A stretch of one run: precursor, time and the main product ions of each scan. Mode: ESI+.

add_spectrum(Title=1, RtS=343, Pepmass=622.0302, masses=[622.025, 620.443, 620.343, 619.442, 619.397, 602.011, 599.531, 578.008, 554.997, 546.147, 540.020, 422.294, 338.822, 289.984, 232.918, 228.905, 185.948, 128.952], heights=[786, 588, 74, 1000, 99, 74, 132, 77, 77, 88, 93, 74, 74, 126, 77, 74, 82, 93])

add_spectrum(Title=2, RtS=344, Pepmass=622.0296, masses=[622.025, 620.437, 619.435, 619.364, 565.149, 551.846, 540.001, 519.871, 476.013, 353.780, 289.944, 285.951, 279.907, 272.920, 232.796, 215.961, 204.975, 191.958], heights=[1000, 312, 924, 141, 92, 86, 135, 86, 79, 82, 135, 105, 92, 79, 86, 99, 92, 82])

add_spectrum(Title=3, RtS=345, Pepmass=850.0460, masses=[850.052, 809.995, 809.011, 808.949, 808.186, 808.002, 696.032, 694.765, 693.921, 675.972, 597.730, 568.988, 543.964, 456.896, 284.904, 271.930, 245.940, 80.948], heights=[324, 106, 210, 66, 64, 1000, 73, 59, 76, 121, 80, 64, 97, 64, 78, 64, 64, 97])

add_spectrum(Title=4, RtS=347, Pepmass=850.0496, masses=[809.037, 808.997, 808.000, 790.012, 760.503, 675.977, 635.974, 591.063, 587.886, 563.962, 507.046, 502.191, 471.970, 432.795, 403.951, 339.946, 305.162, 199.027], heights=[141, 241, 1000, 61, 66, 71, 78, 63, 73, 71, 61, 63, 120, 68, 68, 63, 68, 73])

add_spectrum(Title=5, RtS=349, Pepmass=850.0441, masses=[850.053, 816.851, 809.010, 807.998, 772.676, 762.112, 756.942, 695.995, 675.963, 673.060, 615.094, 544.428, 459.125, 391.952, 389.252, 315.937, 246.928, 155.108], heights=[667, 69, 239, 1000, 86, 69, 76, 124, 150, 63, 69, 79, 127, 86, 71, 69, 84, 69])

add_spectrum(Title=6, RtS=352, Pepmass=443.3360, masses=[443.331, 441.219, 414.936, 413.129, 395.053, 388.913, 387.106, 378.015, 371.429, 357.915, 350.951, 337.206, 307.156, 269.968, 267.145, 242.065, 233.014, 227.835], heights=[1000, 84, 197, 106, 99, 99, 84, 120, 120, 128, 117, 88, 91, 109, 135, 109, 84, 113])

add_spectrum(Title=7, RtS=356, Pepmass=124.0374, masses=[124.040, 118.036], heights=[1000, 77])

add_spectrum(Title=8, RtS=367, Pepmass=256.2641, masses=[256.265, 245.150, 242.968, 239.052, 225.125, 213.007, 205.965, 196.970, 195.003, 168.858, 138.008, 134.898, 134.026, 118.985, 102.092, 88.075, 84.959, 80.943], heights=[1000, 45, 33, 39, 41, 41, 53, 55, 33, 31, 41, 51, 39, 37, 62, 133, 37, 51])

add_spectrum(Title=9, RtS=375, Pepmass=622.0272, masses=[622.031, 619.360, 608.971, 584.777, 475.983, 455.981, 445.270, 428.916, 418.863, 374.864, 353.955, 342.922, 329.963, 288.931, 258.042, 248.937, 246.952, 116.918], heights=[1000, 99, 68, 85, 97, 80, 68, 80, 68, 66, 102, 68, 102, 97, 83, 78, 92, 73])

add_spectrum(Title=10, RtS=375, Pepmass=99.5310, masses=[98.004, 97.012, 88.004, 87.001, 79.017], heights=[621, 1000, 414, 672, 379])

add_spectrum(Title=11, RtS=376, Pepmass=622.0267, masses=[622.028, 620.369, 590.876, 574.998, 561.332, 556.842, 522.869, 506.856, 476.005, 457.977, 399.010, 362.823, 351.952, 244.929, 238.852, 205.958, 184.980, 168.981], heights=[1000, 96, 110, 113, 89, 89, 110, 92, 202, 138, 106, 103, 128, 121, 92, 103, 128, 92])

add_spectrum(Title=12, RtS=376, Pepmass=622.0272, masses=[622.029, 620.373, 598.795, 589.149, 573.226, 555.693, 527.688, 477.989, 467.819, 372.200, 331.954, 294.981, 268.910, 249.116, 210.924, 191.006, 173.078, 151.943], heights=[1000, 142, 164, 125, 142, 129, 129, 155, 134, 151, 159, 155, 159, 142, 181, 159, 151, 129])

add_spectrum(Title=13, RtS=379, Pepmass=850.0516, masses=[850.044, 847.607, 810.011, 808.999, 807.998, 741.010, 675.973, 563.969, 543.951, 520.527, 438.986, 434.855, 363.896, 329.975, 245.934, 140.063, 96.040, 87.042], heights=[710, 90, 93, 155, 1000, 87, 99, 99, 84, 102, 104, 99, 90, 96, 116, 78, 84, 81])

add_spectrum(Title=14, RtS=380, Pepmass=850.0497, masses=[809.000, 808.003, 807.882, 775.790, 725.686, 655.971, 590.270, 523.245, 473.704, 452.821, 430.332, 284.989, 269.888, 250.915, 236.957, 226.120, 185.957, 158.908], heights=[368, 1000, 130, 97, 113, 146, 105, 97, 105, 105, 109, 138, 97, 146, 198, 130, 117, 109])

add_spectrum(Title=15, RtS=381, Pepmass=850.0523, masses=[850.042, 846.577, 810.014, 809.015, 807.996, 805.217, 785.088, 774.658, 676.990, 675.981, 657.755, 598.830, 564.007, 319.934, 291.943, 245.934, 182.968, 141.106], heights=[604, 71, 81, 189, 1000, 76, 88, 91, 91, 252, 65, 68, 65, 68, 71, 101, 76, 93])

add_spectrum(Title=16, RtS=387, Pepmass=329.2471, masses=[329.250, 327.256, 321.047, 301.915, 276.141, 247.161, 193.132, 186.059, 177.969, 175.151, 171.103, 155.096, 135.120, 127.080, 121.100, 104.990, 98.874, 97.101], heights=[1000, 99, 87, 99, 109, 96, 99, 87, 99, 160, 83, 90, 202, 103, 186, 125, 83, 112])

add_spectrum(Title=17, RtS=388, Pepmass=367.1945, masses=[367.196, 354.261, 335.102, 334.089, 319.888, 318.205, 309.204, 302.873, 301.980, 259.094, 201.128, 192.895, 168.046, 163.042, 131.076, 123.113, 113.040, 99.080], heights=[1000, 99, 161, 132, 161, 99, 128, 123, 95, 132, 103, 128, 140, 99, 103, 119, 189, 115])

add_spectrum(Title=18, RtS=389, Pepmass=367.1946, masses=[367.193, 365.131, 355.034, 349.250, 338.228, 330.951, 288.973, 257.102, 256.915, 240.127, 237.069, 231.071, 217.066, 193.055, 183.036, 181.053, 167.037, 81.070], heights=[1000, 187, 65, 99, 62, 85, 79, 82, 94, 79, 59, 62, 65, 59, 59, 68, 74, 74])

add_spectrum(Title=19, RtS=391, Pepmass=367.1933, masses=[367.193, 362.838, 355.851, 342.852, 338.959, 317.195, 294.939, 290.920, 270.944, 268.789, 267.084, 259.155, 249.075, 241.838, 201.057, 197.052, 168.933, 97.097], heights=[1000, 88, 58, 61, 78, 82, 112, 75, 61, 88, 65, 58, 54, 51, 58, 85, 112, 75])

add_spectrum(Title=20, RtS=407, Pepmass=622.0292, masses=[622.027, 619.360, 603.510, 579.028, 557.984, 554.994, 493.994, 475.999, 441.001, 361.085, 353.203, 337.207, 331.954, 289.941, 281.154, 265.123, 234.987, 190.972], heights=[1000, 83, 83, 63, 68, 70, 63, 83, 73, 63, 63, 68, 111, 116, 70, 75, 73, 95])

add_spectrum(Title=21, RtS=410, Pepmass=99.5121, masses=[98.005, 97.009, 96.990, 96.011], heights=[211, 1000, 395, 605])

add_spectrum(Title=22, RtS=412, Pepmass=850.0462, masses=[850.046, 846.692, 809.017, 808.973, 807.995, 807.901, 806.453, 796.075, 693.264, 663.933, 620.749, 568.779, 462.279, 431.949, 362.805, 359.957, 320.953, 291.933], heights=[257, 62, 106, 89, 1000, 77, 77, 106, 94, 67, 64, 62, 64, 96, 84, 72, 69, 62])

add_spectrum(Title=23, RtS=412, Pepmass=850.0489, masses=[850.048, 811.010, 810.059, 810.006, 809.012, 807.997, 807.887, 798.011, 620.796, 604.461, 588.063, 523.948, 379.940, 316.281, 299.936, 217.071, 174.002, 130.993], heights=[495, 99, 71, 71, 104, 1000, 76, 73, 119, 73, 71, 81, 83, 78, 131, 68, 78, 66])

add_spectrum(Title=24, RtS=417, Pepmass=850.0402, masses=[850.038, 846.596, 809.018, 808.978, 808.005, 788.716, 734.749, 693.999, 692.855, 690.946, 569.769, 543.967, 519.296, 518.826, 508.964, 303.887, 246.917, 205.108], heights=[226, 91, 238, 151, 1000, 97, 110, 110, 78, 81, 78, 122, 78, 100, 85, 91, 113, 88])

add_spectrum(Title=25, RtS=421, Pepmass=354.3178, masses=[354.319, 340.967, 331.295, 314.910, 314.297, 310.315, 292.932, 235.209, 225.203, 219.985, 209.083, 190.054, 167.142, 147.083, 140.896, 127.093, 113.077, 77.004], heights=[1000, 133, 182, 142, 209, 164, 133, 142, 124, 116, 124, 116, 102, 107, 111, 138, 107, 102])

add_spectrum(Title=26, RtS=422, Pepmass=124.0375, masses=[124.039, 116.960, 115.963, 88.023, 78.038], heights=[1000, 94, 336, 85, 119])

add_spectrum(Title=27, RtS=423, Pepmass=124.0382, masses=[124.036, 116.970], heights=[1000, 211])

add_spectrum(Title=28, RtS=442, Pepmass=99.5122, masses=[98.007, 97.081, 97.049, 97.009, 96.007, 88.007], heights=[135, 72, 95, 1000, 351, 99])

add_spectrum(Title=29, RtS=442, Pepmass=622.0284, masses=[622.035, 619.457, 619.364, 584.029, 549.815, 471.060, 463.727, 424.885, 378.461, 359.252, 292.262, 264.893, 250.948, 245.940, 229.979, 228.926, 186.961, 168.006], heights=[1000, 60, 181, 55, 71, 60, 69, 109, 67, 57, 107, 55, 60, 88, 52, 57, 67, 62])

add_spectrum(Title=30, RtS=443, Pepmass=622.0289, masses=[622.024, 620.426, 620.365, 619.362, 585.391, 467.732, 455.984, 354.944, 351.957, 339.017, 245.936, 244.920, 221.980, 220.937, 220.893, 204.984, 176.979, 121.103], heights=[1000, 107, 154, 90, 71, 64, 85, 100, 83, 59, 71, 69, 85, 57, 66, 64, 76, 81])

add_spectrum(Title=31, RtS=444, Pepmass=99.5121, masses=[98.012, 97.009, 88.004], heights=[103, 1000, 504])

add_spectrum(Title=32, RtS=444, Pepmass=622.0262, masses=[622.031, 619.363, 602.016, 579.067, 558.718, 540.013, 522.426, 459.866, 410.811, 320.852, 310.905, 309.951, 291.932, 290.931, 287.945, 277.055, 268.999, 245.936], heights=[1000, 95, 70, 60, 64, 104, 42, 50, 45, 44, 62, 49, 42, 42, 60, 45, 94, 106])

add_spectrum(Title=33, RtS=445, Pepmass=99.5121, masses=[98.000, 97.010, 96.011, 88.006], heights=[107, 1000, 141, 311])

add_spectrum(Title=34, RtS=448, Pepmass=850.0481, masses=[850.049, 809.004, 807.997, 683.011, 675.978, 635.969, 577.809, 511.669, 455.276, 431.938, 299.928, 291.231, 263.871, 255.995, 245.935, 227.960, 223.082, 121.028], heights=[146, 123, 1000, 69, 188, 61, 56, 60, 56, 77, 100, 65, 58, 63, 73, 54, 63, 54])

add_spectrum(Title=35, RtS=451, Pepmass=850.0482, masses=[850.045, 809.008, 808.006, 807.941, 788.998, 750.528, 696.003, 675.975, 655.979, 543.972, 491.033, 406.924, 388.855, 362.909, 319.932, 236.958, 125.060, 97.935], heights=[416, 131, 1000, 112, 109, 103, 156, 109, 147, 125, 91, 88, 97, 94, 91, 88, 88, 109])

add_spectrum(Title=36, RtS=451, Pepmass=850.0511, masses=[850.046, 846.603, 831.505, 811.026, 809.012, 807.999, 807.747, 725.693, 693.983, 675.972, 655.981, 471.969, 429.945, 319.934, 305.985, 287.958, 245.001, 175.131], heights=[135, 72, 74, 61, 112, 1000, 58, 54, 63, 249, 110, 54, 61, 54, 56, 70, 61, 63])

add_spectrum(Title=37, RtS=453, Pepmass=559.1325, masses=[559.132, 513.491, 485.149, 413.998, 374.098, 373.099, 372.060, 359.066, 358.743, 357.067, 356.848, 301.050, 275.947, 234.874, 227.039, 225.058, 223.058, 111.114], heights=[1000, 55, 47, 65, 46, 84, 46, 44, 47, 44, 44, 80, 43, 37, 50, 98, 37, 48])

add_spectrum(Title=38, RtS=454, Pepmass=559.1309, masses=[559.131, 529.814, 515.772, 497.012, 437.261, 418.416, 410.831, 373.097, 372.103, 344.919, 310.946, 302.059, 301.059, 262.930, 227.043, 224.200, 223.060, 207.033], heights=[1000, 47, 63, 52, 42, 42, 51, 122, 49, 42, 45, 51, 61, 44, 75, 54, 56, 49])

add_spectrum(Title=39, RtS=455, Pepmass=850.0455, masses=[850.044, 831.498, 810.010, 809.002, 807.997, 792.843, 691.319, 675.961, 664.330, 624.974, 497.073, 478.903, 471.956, 453.868, 422.308, 329.990, 236.933, 153.000], heights=[496, 114, 216, 369, 1000, 161, 127, 191, 119, 131, 119, 136, 136, 110, 140, 110, 106, 131])

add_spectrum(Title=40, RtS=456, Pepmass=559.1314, masses=[559.132, 539.827, 517.658, 508.668, 474.992, 434.839, 376.088, 374.103, 373.100, 372.103, 348.050, 301.070, 299.076, 285.025, 227.061, 226.065, 225.043, 209.040], heights=[1000, 39, 36, 32, 37, 33, 35, 40, 66, 99, 51, 49, 49, 50, 42, 38, 62, 38])

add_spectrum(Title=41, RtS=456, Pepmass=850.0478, masses=[850.046, 809.029, 808.982, 807.993, 807.915, 807.879, 807.811, 676.976, 675.981, 652.429, 635.187, 583.965, 461.963, 367.296, 319.946, 279.950, 247.935, 245.937], heights=[186, 124, 80, 1000, 108, 75, 72, 88, 155, 67, 85, 93, 72, 67, 134, 88, 72, 108])

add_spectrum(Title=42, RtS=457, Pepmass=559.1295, masses=[559.133, 524.297, 521.146, 508.037, 478.864, 466.739, 429.169, 380.730, 374.094, 373.095, 311.919, 301.057, 299.877, 286.014, 251.040, 227.037, 225.049, 212.007], heights=[1000, 70, 132, 65, 83, 70, 76, 65, 123, 87, 83, 76, 78, 92, 83, 65, 92, 70])

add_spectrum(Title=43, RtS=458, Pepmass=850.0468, masses=[850.042, 810.014, 808.993, 807.999, 807.868, 805.872, 738.349, 675.972, 564.987, 550.875, 523.971, 479.958, 431.950, 400.273, 307.831, 285.250, 243.940, 191.038], heights=[504, 79, 168, 1000, 87, 68, 87, 84, 73, 84, 70, 70, 138, 76, 87, 70, 79, 73])

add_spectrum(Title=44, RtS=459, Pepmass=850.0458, masses=[850.049, 827.549, 809.001, 808.115, 807.997, 793.405, 711.676, 675.986, 563.988, 543.959, 503.931, 473.753, 389.285, 324.992, 254.973, 246.916, 245.936, 97.099], heights=[368, 91, 324, 145, 1000, 110, 85, 160, 88, 226, 82, 94, 91, 97, 79, 79, 151, 85])

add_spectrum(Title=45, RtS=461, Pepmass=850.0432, masses=[850.039, 808.998, 808.479, 807.996, 695.499, 665.868, 661.515, 655.963, 588.615, 563.984, 553.165, 544.974, 543.967, 339.938, 328.893, 246.934, 206.038, 155.002], heights=[255, 173, 80, 1000, 55, 53, 51, 104, 65, 104, 73, 53, 58, 55, 55, 62, 51, 51])

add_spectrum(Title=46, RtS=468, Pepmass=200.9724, masses=[200.973, 199.096, 186.111, 182.964, 182.942, 178.021, 177.952, 176.993, 176.971, 170.112, 167.036, 164.919, 156.986, 155.976, 142.937, 138.967, 125.962, 82.028], heights=[1000, 81, 102, 259, 65, 119, 137, 197, 113, 92, 76, 70, 121, 175, 70, 89, 73, 65])

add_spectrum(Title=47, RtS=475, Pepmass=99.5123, masses=[97.007, 96.079, 88.997, 88.001, 87.005], heights=[1000, 179, 245, 292, 349])

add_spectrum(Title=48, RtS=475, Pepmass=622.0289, masses=[622.030, 619.368, 581.065, 554.488, 551.507, 550.537, 548.654, 540.008, 523.012, 475.991, 423.344, 414.855, 413.979, 389.792, 353.960, 212.917, 162.137, 135.103], heights=[1000, 58, 65, 65, 63, 60, 79, 79, 91, 60, 102, 93, 135, 58, 63, 179, 65, 91])

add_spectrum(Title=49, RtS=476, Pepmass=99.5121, masses=[98.004, 97.011, 88.004], heights=[188, 1000, 964])

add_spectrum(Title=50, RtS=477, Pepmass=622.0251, masses=[622.027, 620.396, 619.363, 560.754, 558.624, 553.834, 539.301, 536.791, 531.265, 518.964, 515.196, 511.685, 472.134, 413.985, 370.952, 280.074, 243.937, 137.108], heights=[1000, 57, 143, 76, 57, 59, 69, 71, 50, 57, 59, 61, 59, 50, 53, 55, 53, 48])

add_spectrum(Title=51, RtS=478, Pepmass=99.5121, masses=[98.008, 97.065, 97.010, 88.004], heights=[219, 292, 854, 1000])

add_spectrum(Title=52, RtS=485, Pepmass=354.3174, masses=[354.322, 349.303, 332.304, 331.299, 331.241, 314.295, 313.286, 310.843, 306.839, 303.277, 283.166, 235.239, 135.083, 133.973, 127.098, 117.074, 103.056, 94.034], heights=[651, 96, 92, 1000, 92, 122, 153, 100, 96, 170, 100, 96, 236, 96, 92, 114, 92, 162])

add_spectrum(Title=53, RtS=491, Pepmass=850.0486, masses=[850.051, 809.001, 808.000, 807.905, 759.525, 757.919, 726.479, 677.017, 675.967, 666.228, 655.960, 563.971, 544.142, 401.222, 379.810, 319.933, 284.812, 245.938], heights=[264, 49, 1000, 47, 47, 63, 51, 53, 87, 67, 55, 103, 55, 47, 47, 69, 51, 49])

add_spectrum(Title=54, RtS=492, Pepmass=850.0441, masses=[850.050, 846.586, 812.942, 809.010, 808.800, 807.996, 675.987, 660.980, 655.976, 543.974, 446.818, 430.680, 320.214, 319.929, 315.951, 273.984, 234.994, 219.104], heights=[252, 84, 55, 205, 64, 1000, 184, 55, 91, 73, 61, 68, 55, 61, 52, 68, 64, 80])

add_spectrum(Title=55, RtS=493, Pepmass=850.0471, masses=[850.053, 809.016, 807.996, 807.908, 799.962, 675.977, 656.976, 534.203, 523.954, 486.913, 456.837, 453.921, 431.952, 277.981, 218.012, 213.032, 183.948, 164.957], heights=[368, 133, 1000, 64, 99, 170, 53, 55, 51, 62, 51, 60, 85, 76, 67, 80, 69, 57])

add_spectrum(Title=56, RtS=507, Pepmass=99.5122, masses=[98.010, 97.990, 97.011, 92.992, 88.016, 88.002, 87.006], heights=[1000, 283, 946, 228, 304, 239, 283])

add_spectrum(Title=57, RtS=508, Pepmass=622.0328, masses=[622.027, 620.456, 620.370, 619.371, 589.473, 558.012, 554.644, 540.000, 534.764, 521.413, 512.030, 476.016, 412.777, 367.746, 292.914, 257.016, 247.930, 227.925], heights=[1000, 82, 123, 220, 85, 109, 109, 117, 82, 73, 97, 76, 117, 100, 79, 76, 79, 73])

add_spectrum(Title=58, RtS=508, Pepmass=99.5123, masses=[97.010, 94.943, 88.004, 87.981, 78.997], heights=[1000, 132, 302, 117, 151])

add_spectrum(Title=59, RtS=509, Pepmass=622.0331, masses=[622.024, 620.370, 619.448, 619.371, 562.652, 554.778, 547.771, 546.738, 540.015, 477.979, 476.004, 455.977, 393.961, 392.001, 387.806, 373.871, 258.861, 184.890], heights=[1000, 91, 94, 289, 77, 77, 77, 80, 97, 94, 115, 77, 171, 91, 74, 86, 83, 77])

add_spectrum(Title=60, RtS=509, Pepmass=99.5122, masses=[98.009, 97.009, 89.004, 87.996, 79.020], heights=[122, 1000, 144, 122, 140])

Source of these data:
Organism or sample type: Mus musculus
Instrument: maXis
Sample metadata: treatment: poly I:C, Streptococcus; material: fluid
Data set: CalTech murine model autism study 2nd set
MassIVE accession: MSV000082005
